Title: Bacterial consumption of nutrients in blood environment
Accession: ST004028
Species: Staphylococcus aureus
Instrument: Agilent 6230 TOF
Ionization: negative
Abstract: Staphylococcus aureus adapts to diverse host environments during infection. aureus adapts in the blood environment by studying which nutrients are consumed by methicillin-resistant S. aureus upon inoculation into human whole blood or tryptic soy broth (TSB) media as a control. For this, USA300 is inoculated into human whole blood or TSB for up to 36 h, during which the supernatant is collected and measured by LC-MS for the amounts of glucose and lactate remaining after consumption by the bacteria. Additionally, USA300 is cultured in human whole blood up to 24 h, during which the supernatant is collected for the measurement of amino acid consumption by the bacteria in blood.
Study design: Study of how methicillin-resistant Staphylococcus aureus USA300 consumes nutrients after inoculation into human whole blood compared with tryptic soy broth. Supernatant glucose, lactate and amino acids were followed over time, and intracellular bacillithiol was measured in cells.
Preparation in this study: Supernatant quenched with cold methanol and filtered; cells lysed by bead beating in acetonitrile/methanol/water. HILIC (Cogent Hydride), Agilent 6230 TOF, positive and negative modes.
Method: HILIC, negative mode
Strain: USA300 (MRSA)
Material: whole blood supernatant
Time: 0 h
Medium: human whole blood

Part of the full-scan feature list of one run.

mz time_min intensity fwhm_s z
291.992 1.01 7.5e4 7 -
246.041 1.01 6.1e4 6 -
399.149 1.01 5.0e4 7 -
486.299 1.01 5.0e4 6 -
401.150 1.01 4.8e4 7 -
373.101 1.02 4.2e5 7 1
245.984 1.02 4.4e4 7 -
275.035 1.04 1.5e5 8 1
222.763 1.04 1.1e5 21 -
224.761 1.04 8.8e4 21 -
269.136 1.04 7.9e4 8 -
555.290 1.04 4.8e4 8 1
206.787 1.04 4.7e4 11 -
220.768 1.04 4.6e4 23 -
553.285 1.04 4.3e4 9 -
537.412 1.06 1.6e5 10 -
501.327 1.06 8.7e4 10 1
447.339 1.06 7.1e4 7 -
499.317 1.06 6.8e4 9 -
228.986 1.06 6.7e4 14 -
509.361 1.06 5.6e4 7 -
521.411 1.06 5.3e4 9 -
491.330 1.06 4.9e4 8 -
507.359 1.06 4.5e4 6 -
147.063 1.06 4.3e4 4 -
244.079 1.07 1.8e5 4 -
135.969 1.07 1.1e5 15 -
258.096 1.07 9.0e4 5 -
326.008 1.07 7.8e4 6 -
577.478 1.07 7.0e4 11 -
355.203 1.07 6.7e4 8 -
171.063 1.07 6.3e4 5 -
183.041 1.07 6.0e4 4 -
246.980 1.07 5.4e4 4 -
160.840 1.07 5.4e4 12 -
268.737 1.07 5.1e4 16 -
266.738 1.07 4.9e4 19 -
427.259 1.07 4.5e4 10 -
495.307 1.07 4.4e4 18 -
307.201 1.07 4.3e4 8 -
173.007 1.09 4.6e6 12 1
329.151 1.09 5.8e5 9 1
129.019 1.09 4.8e5 11 1
165.051 1.09 2.3e5 8 -
85.028 1.09 2.0e5 12 -
201.031 1.09 1.9e5 9 -
131.032 1.09 7.9e4 10 -
293.172 1.09 7.5e4 7 -
280.058 1.09 6.1e4 4 -
224.940 1.09 5.3e4 4 -
217.030 1.09 5.2e4 8 -
181.047 1.09 5.1e4 9 -
162.837 1.09 5.0e4 12 -
150.980 1.09 4.8e4 6 -
343.149 1.09 4.8e4 6 -
351.052 1.09 4.3e4 7 -
315.118 1.11 8.6e5 5 1
145.013 1.11 6.9e5 10 1
395.046 1.11 3.1e5 4 -
397.044 1.11 2.9e5 5 -
184.944 1.11 1.8e5 5 -
186.942 1.11 1.5e5 5 -
218.964 1.11 1.3e5 8 -
167.046 1.11 9.5e4 4 -
257.973 1.11 8.6e4 4 -
101.023 1.11 6.3e4 9 -
168.015 1.11 5.4e4 4 -
220.961 1.11 5.2e4 9 -
214.026 1.12 1.9e5 9 -
199.805 1.12 1.7e5 25 -
178.815 1.12 1.5e5 14 -
178.049 1.12 1.2e5 10 -
365.207 1.12 7.5e4 8 -
180.813 1.12 7.4e4 11 -
238.084 1.14 7.1e4 8 -
139.014 1.14 5.1e4 4 -
96.968 1.14 4.9e4 11 -
132.950 1.16 4.4e5 25 -
161.044 1.16 1.3e5 7 1
133.013 1.17 2.1e6 9 1
147.029 1.17 3.1e5 9 1
241.010 1.17 1.6e5 8 -
115.002 1.17 1.5e5 15 -
347.145 1.17 1.1e5 5 -
185.041 1.17 7.7e4 11 -
111.007 1.17 7.0e4 23 -
243.009 1.17 6.5e4 9 -
320.061 1.17 6.2e4 9 -
448.305 1.17 5.7e4 4 1
170.948 1.17 5.4e4 5 -
89.023 1.19 7.9e6 11 1
191.018 1.19 6.8e6 13 1
135.028 1.19 7.7e5 16 -
205.020 1.19 4.2e5 6 -
149.008 1.19 3.0e5 13 -
416.130 1.19 1.9e5 10 -
243.967 1.19 1.2e5 9 -
180.990 1.19 5.9e4 4 -
180.055 1.19 4.6e4 8 -
124.999 1.21 5.8e6 13 1
140.995 1.21 1.0e6 12 1
103.003 1.21 6.8e5 10 1
87.008 1.21 5.8e5 11 1
117.018 1.21 4.9e5 10 1
177.038 1.21 1.6e5 13 -
59.014 1.21 1.5e5 10 -
202.093 1.21 1.3e5 10 -
228.989 1.21 1.2e5 16 -
279.035 1.21 6.5e4 5 -
146.981 1.21 6.4e4 6 -
105.018 1.22 1.0e6 22 1
175.023 1.22 7.1e5 5 1
309.045 1.22 2.6e5 6 1
351.059 1.22 4.8e4 4 -
119.034 1.24 3.3e5 17 1
325.045 1.24 4.5e4 9 -
231.032 1.26 1.3e5 4 -
405.028 1.26 1.2e5 10 1
201.056 1.26 9.6e4 7 -
289.035 1.26 9.1e4 8 -
179.054 1.27 5.3e5 10 -
136.030 1.27 5.1e4 16 -
187.040 1.29 1.9e7 8 1
186.043 1.29 5.3e6 8 -
504.242 1.29 3.2e5 5 1
1108.043 1.29 1.6e5 8 1
503.244 1.29 1.4e5 5 -
207.046 1.31 4.8e5 9 1
206.050 1.31 1.2e5 9 -
173.015 1.31 9.1e4 4 -
299.079 1.31 5.0e4 13 -
163.022 1.31 4.5e4 13 -
137.023 1.32 5.9e4 10 -
249.055 1.32 4.7e4 6 -
273.044 1.32 4.4e4 4 -
233.034 1.34 2.1e5 6 -
217.049 1.34 1.6e5 8 -
202.040 1.34 7.9e4 10 -
216.054 1.34 5.3e4 9 -
203.034 1.36 2.9e5 10 -
311.068 1.36 8.2e4 7 1
218.064 1.36 6.0e4 7 -
417.146 1.36 5.2e4 4 -
499.203 1.36 5.2e4 7 1
128.034 1.37 2.0e6 6 1
164.010 1.37 1.8e6 6 -
257.076 1.37 5.4e5 5 1
277.094 1.37 4.1e5 6 1
376.162 1.37 1.5e5 6 -
356.145 1.37 1.5e5 6 -
370.160 1.37 1.4e5 5 1
149.041 1.37 1.2e5 7 1
241.117 1.37 1.2e5 6 -
234.059 1.37 1.2e5 8 -
469.228 1.37 1.0e5 4 -
378.157 1.37 6.2e4 5 -
173.987 1.37 6.2e4 6 -
377.159 1.37 6.1e4 5 -
242.027 1.37 6.0e4 5 -
174.037 1.37 5.5e4 10 -
185.993 1.37 5.3e4 4 -
403.136 1.37 4.4e4 5 1
195.809 1.39 7.5e5 18 -
279.086 1.39 1.7e5 7 -
176.837 1.39 1.2e5 5 -
295.052 1.39 1.1e5 6 -
362.147 1.39 1.1e5 5 -
201.800 1.39 1.1e5 8 -
455.213 1.39 9.8e4 4 -
146.044 1.39 7.5e4 7 -
364.142 1.39 5.6e4 4 -
297.052 1.39 5.0e4 5 -
80.974 1.41 9.6e6 55 1
197.806 1.41 9.7e5 18 -
263.079 1.41 8.1e5 5 1
199.803 1.41 5.1e5 8 -
211.001 1.41 2.6e5 9 -
200.096 1.41 2.4e5 7 -
279.038 1.41 2.0e5 4 -
202.092 1.41 1.6e5 8 -
155.010 1.41 1.4e5 19 1
153.867 1.41 1.2e5 22 1
281.036 1.41 7.8e4 4 -
92.927 1.41 7.7e4 22 -
94.924 1.41 5.3e4 23 -
193.814 1.41 4.8e4 8 -
70.945 1.41 4.6e4 7 -
955.972 1.42 1.3e6 66 -
957.969 1.42 4.8e5 55 1
348.131 1.42 1.4e5 5 -
495.301 1.42 5.9e4 7 1
350.128 1.42 5.8e4 4 -
170.831 1.47 3.2e6 4 -
172.830 1.47 2.6e6 3 1
168.834 1.47 2.0e6 4 -
171.831 1.47 1.9e5 5 -
277.094 1.52 3.3e5 5 1
136.885 1.52 2.7e5 13 -
241.117 1.52 9.2e4 5 -
160.059 1.52 4.7e4 14 -
